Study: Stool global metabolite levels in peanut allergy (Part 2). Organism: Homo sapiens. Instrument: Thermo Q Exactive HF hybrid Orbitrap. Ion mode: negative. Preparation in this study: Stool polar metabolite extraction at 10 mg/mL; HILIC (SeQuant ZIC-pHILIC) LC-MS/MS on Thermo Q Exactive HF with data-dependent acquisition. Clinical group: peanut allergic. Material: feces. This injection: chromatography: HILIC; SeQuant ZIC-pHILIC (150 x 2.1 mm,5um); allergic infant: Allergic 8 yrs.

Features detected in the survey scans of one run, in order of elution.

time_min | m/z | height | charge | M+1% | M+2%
15.03 | 89.038 | 5.2e4 | - | - | -
15.05 | 152.917 | 6.8e4 | - | - | -
15.07 | 121.029 | 1.2e5 | - | - | -
15.07 | 224.906 | 5.5e4 | - | - | -
15.13 | 93.000 | 4.0e4 | - | - | -
15.16 | 345.098 | 1.1e5 | - | - | -
15.22 | 94.963 | 4.0e4 | - | - | -
15.26 | 166.054 | 9.2e4 | 1 | 4 | -
15.28 | 175.065 | 1.4e5 | - | - | -
15.28 | 164.071 | 6.1e4 | - | - | -
15.28 | 129.055 | 4.0e4 | - | - | -
15.30 | 105.935 | 4.9e4 | - | - | -
15.30 | 131.034 | 4.3e4 | - | - | -
15.30 | 102.055 | 4.3e4 | - | - | -
15.30 | 101.023 | 4.1e4 | - | - | -
15.32 | 73.028 | 1.4e5 | - | - | -
15.35 | 114.055 | 7.1e4 | - | - | -
15.35 | 117.018 | 4.6e4 | - | - | -
15.35 | 218.988 | 4.4e4 | - | - | -
15.37 | 197.006 | 1.0e5 | - | - | -
15.37 | 111.019 | 5.4e4 | - | - | -
15.39 | 87.008 | 7.9e4 | - | - | -
15.43 | 91.039 | 5.6e4 | - | - | -
15.43 | 89.008 | 5.1e4 | - | - | -
15.45 | 101.023 | 4.3e4 | - | - | -
15.49 | 96.976 | 4.0e4 | - | - | -
15.56 | 105.935 | 4.8e4 | - | - | -
15.58 | 111.019 | 5.4e4 | - | - | -
15.58 | 89.008 | 4.8e4 | - | - | -
15.58 | 93.000 | 4.6e4 | - | - | -
15.58 | 89.039 | 4.3e4 | - | - | -
15.63 | 235.953 | 7.1e4 | - | - | -
15.69 | 89.038 | 4.8e4 | - | - | -
15.69 | 211.024 | 4.4e4 | - | - | -
15.80 | 89.039 | 4.8e4 | - | - | -
15.82 | 101.023 | 4.6e4 | - | - | -
15.84 | 105.935 | 4.3e4 | - | - | -
15.86 | 117.018 | 4.8e4 | - | - | -
15.86 | 89.008 | 4.6e4 | - | - | -
15.88 | 91.039 | 5.4e4 | - | - | -
15.95 | 89.009 | 4.2e4 | - | - | -
15.99 | 281.249 | 5.7e4 | 1 | 19 | -
15.99 | 96.976 | 4.4e4 | - | - | -
16.01 | 117.018 | 4.2e4 | - | - | -
16.14 | 89.038 | 4.9e4 | - | - | -
16.36 | 91.039 | 5.0e4 | - | - | -
16.36 | 89.038 | 4.9e4 | - | - | -
16.36 | 105.935 | 4.5e4 | - | - | -
16.38 | 129.055 | 4.0e4 | - | - | -
16.40 | 89.008 | 5.0e4 | - | - | -
16.45 | 114.055 | 5.9e4 | - | - | -
16.47 | 111.019 | 5.5e4 | - | - | -
16.47 | 117.018 | 4.2e4 | - | - | -
16.51 | 89.038 | 5.0e4 | - | - | -
16.51 | 96.976 | 4.1e4 | - | - | -
16.53 | 111.019 | 4.9e4 | - | - | -
16.60 | 73.028 | 1.6e5 | - | - | -
16.62 | 102.055 | 4.2e4 | - | - | -
16.68 | 89.008 | 4.7e4 | - | - | -
16.73 | 105.935 | 4.6e4 | - | - | -
16.73 | 308.883 | 4.2e4 | - | - | -
16.75 | 96.976 | 4.0e4 | - | - | -
16.82 | 134.960 | 1.5e5 | - | - | -
16.82 | 89.038 | 4.9e4 | - | - | -
16.82 | 101.023 | 4.5e4 | - | - | -
16.86 | 114.055 | 4.7e4 | - | - | -
16.90 | 394.851 | 6.6e4 | - | - | -
16.93 | 188.939 | 2.5e5 | - | - | -
16.93 | 255.901 | 7.4e4 | - | - | -
16.93 | 235.904 | 6.3e4 | - | - | -
16.93 | 87.008 | 5.6e4 | - | - | -
16.95 | 171.138 | 6.1e4 | - | - | -
16.97 | 122.967 | 1.6e5 | - | - | -
16.99 | 96.976 | 4.2e4 | - | - | -
17.03 | 111.019 | 4.9e4 | - | - | -
17.06 | 91.039 | 6.0e4 | - | - | -
17.06 | 291.895 | 4.3e4 | - | - | -
17.10 | 288.887 | 9.8e4 | - | - | -
17.10 | 116.928 | 5.6e4 | - | - | -
17.10 | 89.038 | 5.2e4 | - | - | -
17.10 | 96.976 | 5.1e4 | - | - | -
17.12 | 129.055 | 4.5e4 | - | - | -
17.14 | 98.024 | 4.0e4 | - | - | -
17.25 | 105.935 | 5.4e4 | - | - | -
17.25 | 89.008 | 5.1e4 | - | - | -
17.25 | 131.082 | 5.0e4 | - | - | -
17.29 | 114.055 | 5.9e4 | - | - | -
17.31 | 131.071 | 5.9e4 | - | - | -
17.31 | 94.963 | 4.0e4 | - | - | -
17.33 | 89.038 | 5.2e4 | - | - | -
17.35 | 89.008 | 5.4e4 | - | - | -
17.35 | 209.009 | 4.5e4 | - | - | -
17.41 | 94.963 | 4.1e4 | - | - | -
17.41 | 101.023 | 4.0e4 | - | - | -
17.43 | 161.093 | 4.0e4 | - | - | -
17.49 | 89.039 | 4.8e4 | - | - | -
17.52 | 171.074 | 4.6e4 | - | - | -
17.54 | 215.065 | 4.2e4 | - | - | -
17.56 | 246.121 | 6.2e4 | 1 | 12 | -
17.61 | 117.019 | 4.1e4 | - | - | -
17.63 | 183.125 | 6.1e4 | - | - | -
17.63 | 111.019 | 5.3e4 | - | - | -
17.65 | 87.044 | 1.6e5 | - | - | -
17.67 | 91.039 | 5.9e4 | - | - | -
17.67 | 89.038 | 5.1e4 | - | - | -
17.67 | 89.008 | 4.4e4 | - | - | -
17.69 | 105.935 | 4.8e4 | - | - | -
17.69 | 129.055 | 4.7e4 | - | - | -
17.77 | 122.967 | 1.5e5 | - | - | -
17.77 | 89.008 | 4.9e4 | - | - | -
17.88 | 87.008 | 5.1e4 | - | - | -
17.90 | 96.976 | 4.5e4 | - | - | -
17.90 | 94.992 | 4.3e4 | - | - | -
17.96 | 105.935 | 4.3e4 | - | - | -
17.98 | 122.967 | 1.5e5 | - | - | -
17.98 | 89.039 | 5.0e4 | - | - | -
18.01 | 111.019 | 4.3e4 | - | - | -
18.09 | 89.008 | 5.3e4 | - | - | -
18.09 | 94.963 | 4.1e4 | - | - | -
18.12 | 301.072 | 1.4e5 | 1 | 15 | -
18.12 | 105.935 | 5.4e4 | - | - | -
18.16 | 94.992 | 5.0e4 | - | - | -
18.16 | 129.055 | 4.3e4 | - | - | -
18.16 | 341.868 | 4.2e4 | - | - | -
18.20 | 116.928 | 7.6e4 | - | - | -
18.20 | 89.038 | 4.0e4 | - | - | -
18.29 | 114.055 | 4.7e4 | - | - | -
18.31 | 317.146 | 5.5e4 | 1 | 13 | -
18.40 | 94.963 | 4.5e4 | - | - | -
18.44 | 91.039 | 6.1e4 | - | - | -
18.46 | 262.907 | 7.8e4 | - | - | -
18.46 | 116.928 | 7.3e4 | - | - | -
18.46 | 89.008 | 5.3e4 | - | - | -
18.52 | 111.019 | 4.5e4 | - | - | -
18.55 | 94.992 | 5.0e4 | - | - | -
18.57 | 222.915 | 2.5e5 | - | - | -
18.57 | 308.883 | 5.1e4 | - | - | -
18.59 | 235.904 | 7.7e4 | 1 | 4 | -
18.59 | 96.976 | 4.2e4 | - | - | -
18.61 | 162.960 | 1.4e5 | - | - | -
18.61 | 294.904 | 7.0e4 | - | - | -
18.61 | 334.896 | 4.2e4 | - | - | -
18.63 | 288.887 | 1.1e5 | - | - | -
18.63 | 89.038 | 4.9e4 | - | - | -
18.63 | 105.935 | 4.8e4 | - | - | -
18.65 | 328.879 | 8.2e4 | - | - | -
18.67 | 394.851 | 7.3e4 | - | - | -
18.67 | 91.039 | 7.1e4 | - | - | -
18.67 | 101.023 | 4.1e4 | - | - | -
18.69 | 255.901 | 7.9e4 | - | - | -
18.69 | 89.008 | 5.4e4 | - | - | -
18.69 | 291.895 | 5.2e4 | - | - | -
18.72 | 94.963 | 4.2e4 | - | - | -
18.72 | 114.055 | 4.1e4 | - | - | -
18.76 | 228.932 | 1.4e5 | - | - | -
18.78 | 89.038 | 4.6e4 | - | - | -
18.80 | 89.008 | 5.5e4 | - | - | -
18.83 | 111.019 | 4.3e4 | - | - | -
18.85 | 122.967 | 1.7e5 | - | - | -
18.85 | 95.979 | 7.8e4 | - | - | -
18.85 | 94.992 | 5.8e4 | - | - | -
18.91 | 89.038 | 5.4e4 | - | - | -
18.99 | 94.992 | 5.1e4 | - | - | -
19.03 | 172.957 | 1.8e5 | - | - | -
19.03 | 89.039 | 5.6e4 | - | - | -
19.03 | 114.055 | 4.5e4 | - | - | -
19.03 | 111.019 | 4.4e4 | - | - | -
19.06 | 96.976 | 4.0e4 | - | - | -
19.08 | 122.967 | 1.2e5 | - | - | -
19.08 | 117.018 | 4.7e4 | - | - | -
19.10 | 105.935 | 5.9e4 | - | - | -
19.12 | 87.008 | 5.3e4 | - | - | -
19.16 | 143.107 | 1.9e5 | 1 | 6 | -
19.18 | 73.028 | 1.6e5 | - | - | -
19.18 | 145.129 | 8.4e4 | - | - | -
19.18 | 285.038 | 8.0e4 | - | - | -
19.18 | 89.008 | 5.7e4 | - | - | -
19.18 | 94.963 | 4.7e4 | - | - | -
19.21 | 121.029 | 1.6e5 | - | - | -
19.21 | 91.039 | 6.2e4 | - | - | -
19.21 | 74.990 | 5.8e4 | - | - | -
19.23 | 413.133 | 4.6e4 | - | - | -
19.23 | 93.018 | 4.0e4 | - | - | -
19.25 | 115.076 | 1.4e5 | - | - | -
19.25 | 114.055 | 4.5e4 | - | - | -
19.27 | 185.090 | 2.6e5 | - | - | -
19.27 | 157.123 | 1.9e5 | 1 | 8 | -
19.27 | 219.066 | 1.7e5 | 1 | 8 | -
19.27 | 313.186 | 1.0e5 | 1 | 16 | -
19.27 | 89.039 | 6.1e4 | - | - | -
19.27 | 111.019 | 4.5e4 | - | - | -
19.27 | 129.091 | 4.0e4 | - | - | -
19.29 | 230.075 | 1.0e5 | - | - | -
19.29 | 453.126 | 4.3e4 | - | - | -
19.31 | 153.112 | 9.8e4 | - | - | -
19.31 | 319.063 | 6.6e4 | - | - | -
19.33 | 251.062 | 9.9e4 | - | - | -
19.33 | 146.095 | 4.0e4 | - | - | -
19.33 | 128.035 | 3.9e4 | - | - | -
19.36 | 145.066 | 1.0e5 | 1 | 5 | 4
19.36 | 291.055 | 7.1e4 | 1 | 12 | -
19.36 | 117.018 | 4.8e4 | - | - | -
19.36 | 174.985 | 4.2e4 | - | - | -
19.38 | 145.050 | 7.5e4 | - | - | -
19.38 | 89.008 | 6.3e4 | - | - | -
19.38 | 129.055 | 5.9e4 | - | - | -
19.38 | 76.969 | 5.3e4 | - | - | -
19.38 | 94.963 | 4.7e4 | - | - | -
19.42 | 145.066 | 8.8e4 | - | - | -
19.42 | 164.071 | 4.9e4 | 1 | 8 | -
19.42 | 357.027 | 4.8e4 | - | - | -
19.44 | 89.038 | 6.1e4 | - | - | -
19.44 | 96.959 | 5.3e4 | - | - | -
19.44 | 101.023 | 4.6e4 | - | - | -
19.46 | 93.018 | 4.7e4 | - | - | -
19.48 | 96.976 | 4.1e4 | - | - | -
19.50 | 95.979 | 8.5e4 | - | - | -
19.52 | 351.010 | 5.4e4 | 1 | 9 | -
19.54 | 89.009 | 4.9e4 | - | - | -
19.54 | 117.018 | 4.7e4 | - | - | -
19.56 | 91.039 | 6.7e4 | - | - | -
19.56 | 111.019 | 5.2e4 | - | - | -
19.60 | 128.035 | 4.1e4 | - | - | -
19.66 | 89.039 | 5.5e4 | - | - | -
19.70 | 94.992 | 6.7e4 | - | - | -
19.77 | 89.038 | 4.8e4 | - | - | -
19.81 | 87.044 | 1.6e5 | - | - | -
19.83 | 105.935 | 4.6e4 | - | - | -
19.85 | 111.019 | 4.1e4 | - | - | -
19.85 | 116.928 | 4.1e4 | - | - | -
19.88 | 94.992 | 7.6e4 | - | - | -
19.98 | 105.935 | 4.6e4 | - | - | -
20.00 | 91.039 | 5.9e4 | - | - | -
20.00 | 129.055 | 4.7e4 | - | - | -
20.05 | 122.967 | 1.5e5 | - | - | -
20.09 | 89.038 | 5.8e4 | - | - | -
20.11 | 111.019 | 4.2e4 | - | - | -
20.18 | 166.054 | 9.7e4 | 1 | 7 | -
20.20 | 105.935 | 4.7e4 | - | - | -
20.24 | 115.076 | 1.4e5 | - | - | -
20.24 | 145.098 | 1.2e5 | - | - | -
20.26 | 111.019 | 4.1e4 | - | - | -
20.28 | 89.039 | 5.7e4 | - | - | -
20.32 | 74.990 | 6.2e4 | - | - | -
20.32 | 94.963 | 4.3e4 | - | - | -
20.36 | 94.992 | 9.3e4 | - | - | -
20.39 | 145.098 | 1.1e5 | - | - | -
20.43 | 89.008 | 6.1e4 | - | - | -
20.45 | 94.963 | 4.3e4 | - | - | -
20.54 | 121.029 | 1.5e5 | - | - | -
20.58 | 89.038 | 4.8e4 | - | - | -
20.60 | 89.008 | 5.0e4 | - | - | -
20.62 | 89.008 | 6.0e4 | - | - | -
20.69 | 89.038 | 5.8e4 | - | - | -
20.69 | 116.928 | 4.0e4 | - | - | -
20.71 | 105.935 | 4.6e4 | - | - | -
20.80 | 94.992 | 1.0e5 | - | - | -
20.82 | 122.967 | 1.6e5 | - | - | -
20.97 | 89.038 | 5.8e4 | - | - | -
20.97 | 96.976 | 4.6e4 | - | - | -
20.99 | 105.935 | 4.5e4 | - | - | -
21.10 | 121.029 | 1.4e5 | - | - | -
21.12 | 94.992 | 1.2e5 | - | - | -
21.12 | 89.009 | 4.8e4 | - | - | -
21.18 | 291.895 | 6.6e4 | - | - | -
21.25 | 94.992 | 1.2e5 | - | - | -
21.25 | 105.935 | 4.2e4 | - | - | -
21.29 | 89.008 | 5.8e4 | - | - | -
21.31 | 111.019 | 4.8e4 | - | - | -
21.31 | 145.098 | 4.3e4 | - | - | -
21.31 | 129.055 | 4.1e4 | 1 | 12 | -
21.34 | 164.071 | 4.0e4 | - | - | -
21.40 | 105.935 | 4.7e4 | - | - | -
21.43 | 94.963 | 4.4e4 | - | - | -
21.47 | 96.976 | 4.2e4 | - | - | -
21.49 | 122.967 | 1.6e5 | - | - | -
21.51 | 89.039 | 6.1e4 | - | - | -
21.56 | 91.039 | 6.3e4 | - | - | -
21.69 | 89.039 | 5.6e4 | - | - | -
21.71 | 145.050 | 5.7e4 | - | - | -
21.71 | 89.009 | 4.4e4 | - | - | -
21.73 | 105.935 | 5.0e4 | - | - | -
21.80 | 89.008 | 6.0e4 | - | - | -
21.80 | 94.963 | 4.2e4 | - | - | -
21.89 | 129.055 | 4.6e4 | - | - | -
21.89 | 89.009 | 4.4e4 | - | - | -
21.95 | 87.044 | 1.3e5 | - | - | -
21.95 | 101.023 | 4.0e4 | - | - | -
22.04 | 101.060 | 1.0e5 | - | - | -
22.06 | 89.038 | 6.2e4 | - | - | -
22.11 | 111.019 | 4.0e4 | - | - | -
22.15 | 129.055 | 4.3e4 | - | - | -
22.15 | 105.935 | 4.3e4 | - | - | -
22.28 | 121.029 | 1.6e5 | - | - | -
22.30 | 235.904 | 1.2e5 | - | - | -
22.39 | 89.039 | 6.4e4 | - | - | -
22.41 | 87.044 | 1.3e5 | - | - | -
22.43 | 122.967 | 1.5e5 | - | - | -
22.52 | 129.055 | 4.1e4 | - | - | -
22.60 | 105.935 | 5.0e4 | - | - | -
22.63 | 93.000 | 7.1e4 | - | - | -
22.63 | 96.976 | 4.3e4 | - | - | -
22.65 | 89.008 | 5.9e4 | - | - | -
22.65 | 91.039 | 5.6e4 | - | - | -
22.65 | 89.039 | 5.3e4 | - | - | -
22.67 | 101.023 | 4.2e4 | - | - | -
22.71 | 111.019 | 4.0e4 | - | - | -
22.74 | 89.038 | 6.3e4 | - | - | -
22.74 | 93.018 | 4.0e4 | - | - | -
22.78 | 89.008 | 6.3e4 | - | - | -
22.84 | 91.039 | 6.2e4 | - | - | -
22.86 | 122.967 | 1.6e5 | - | - | -
22.86 | 93.018 | 4.7e4 | - | - | -
22.89 | 89.039 | 6.4e4 | - | - | -
22.91 | 105.935 | 4.4e4 | - | - | -
22.93 | 305.874 | 4.9e4 | - | - | -
22.95 | 341.868 | 6.1e4 | - | - | -
22.97 | 288.887 | 1.6e5 | - | - | -
22.97 | 89.008 | 5.9e4 | - | - | -
22.99 | 262.907 | 9.8e4 | - | - | -
23.02 | 105.935 | 4.5e4 | - | - | -
23.04 | 91.039 | 6.5e4 | - | - | -
23.17 | 89.008 | 6.5e4 | - | - | -
23.19 | 89.038 | 6.2e4 | - | - | -
23.19 | 129.055 | 4.6e4 | - | - | -
23.21 | 166.054 | 8.5e4 | - | - | -
23.30 | 89.039 | 6.8e4 | - | - | -
23.30 | 91.039 | 6.3e4 | - | - | -
23.32 | 111.019 | 4.2e4 | - | - | -
23.34 | 87.044 | 1.3e5 | - | - | -
23.34 | 73.028 | 1.1e5 | - | - | -
23.37 | 89.009 | 5.1e4 | - | - | -
23.37 | 101.023 | 4.3e4 | - | - | -
23.41 | 117.018 | 4.0e4 | - | - | -
23.43 | 105.935 | 4.8e4 | - | - | -
23.48 | 255.901 | 1.2e5 | - | - | -
23.48 | 252.892 | 5.3e4 | - | - | -
23.50 | 73.028 | 1.3e5 | - | - | -
23.52 | 256.890 | 5.5e4 | - | - | -
23.54 | 122.967 | 1.5e5 | - | - | -
23.56 | 117.019 | 4.0e4 | - | - | -
23.61 | 91.039 | 7.1e4 | - | - | -
23.61 | 285.878 | 5.2e4 | - | - | -
23.63 | 89.008 | 6.8e4 | - | - | -
23.67 | 94.963 | 4.8e4 | - | - | -
23.69 | 338.860 | 5.4e4 | - | - | -
23.71 | 358.856 | 4.1e4 | - | - | -
23.74 | 94.963 | 4.0e4 | - | - | -
23.74 | 131.071 | 4.0e4 | - | - | -
23.76 | 75.008 | 4.0e4 | - | - | -
23.84 | 96.976 | 4.0e4 | - | - | -
23.89 | 89.008 | 6.7e4 | - | - | -
23.89 | 91.039 | 6.5e4 | - | - | -
23.89 | 80.011 | 4.0e4 | - | - | -
23.91 | 93.018 | 4.3e4 | - | - | -
23.91 | 111.019 | 4.1e4 | - | - | -
23.93 | 89.039 | 6.2e4 | - | - | -
23.95 | 388.834 | 4.7e4 | - | - | -
23.98 | 122.967 | 1.3e5 | - | - | -
23.98 | 129.055 | 4.9e4 | - | - | -
24.00 | 105.935 | 4.8e4 | - | - | -
24.02 | 117.018 | 4.0e4 | - | - | -
24.04 | 89.038 | 6.6e4 | - | - | -
24.08 | 111.019 | 4.1e4 | - | - | -
24.15 | 92.021 | 7.2e4 | - | - | -
24.15 | 126.016 | 4.4e4 | - | - | -
24.17 | 73.028 | 1.1e5 | - | - | -
24.17 | 93.000 | 7.0e4 | - | - | -
24.17 | 87.008 | 5.6e4 | - | - | -
24.36 | 89.008 | 6.7e4 | - | - | -
24.41 | 121.029 | 1.3e5 | - | - | -
24.41 | 126.016 | 7.8e4 | - | - | -
24.41 | 94.963 | 4.1e4 | - | - | -
24.45 | 91.039 | 6.8e4 | - | - | -
24.47 | 89.038 | 6.5e4 | - | - | -
24.47 | 145.050 | 5.5e4 | - | - | -
24.56 | 105.935 | 4.0e4 | - | - | -
24.58 | 111.019 | 4.1e4 | - | - | -
24.61 | 115.076 | 1.4e5 | - | - | -
24.65 | 94.963 | 4.1e4 | - | - | -
24.67 | 129.055 | 4.5e4 | - | - | -
24.73 | 122.967 | 1.4e5 | - | - | -
24.73 | 166.054 | 8.5e4 | - | - | -
24.73 | 89.008 | 6.7e4 | - | - | -
24.73 | 89.038 | 5.3e4 | - | - | -
24.76 | 328.879 | 1.0e5 | 1 | 3 | -
24.78 | 89.039 | 7.0e4 | - | - | -
24.78 | 74.990 | 6.9e4 | - | - | -
24.78 | 93.018 | 5.1e4 | - | - | -
24.80 | 134.960 | 2.2e5 | - | - | -
24.80 | 129.055 | 5.0e4 | - | - | -
24.82 | 308.883 | 7.6e4 | - | - | -
24.84 | 73.028 | 1.4e5 | - | - | -
24.84 | 202.918 | 4.4e4 | - | - | -
24.93 | 122.967 | 1.9e5 | - | - | -
24.95 | 145.050 | 5.0e4 | - | - | -
24.97 | 89.039 | 6.9e4 | - | - | -
25.02 | 115.076 | 1.0e5 | - | - | -
25.06 | 126.016 | 5.5e4 | - | - | -
25.08 | 73.028 | 1.2e5 | - | - | -
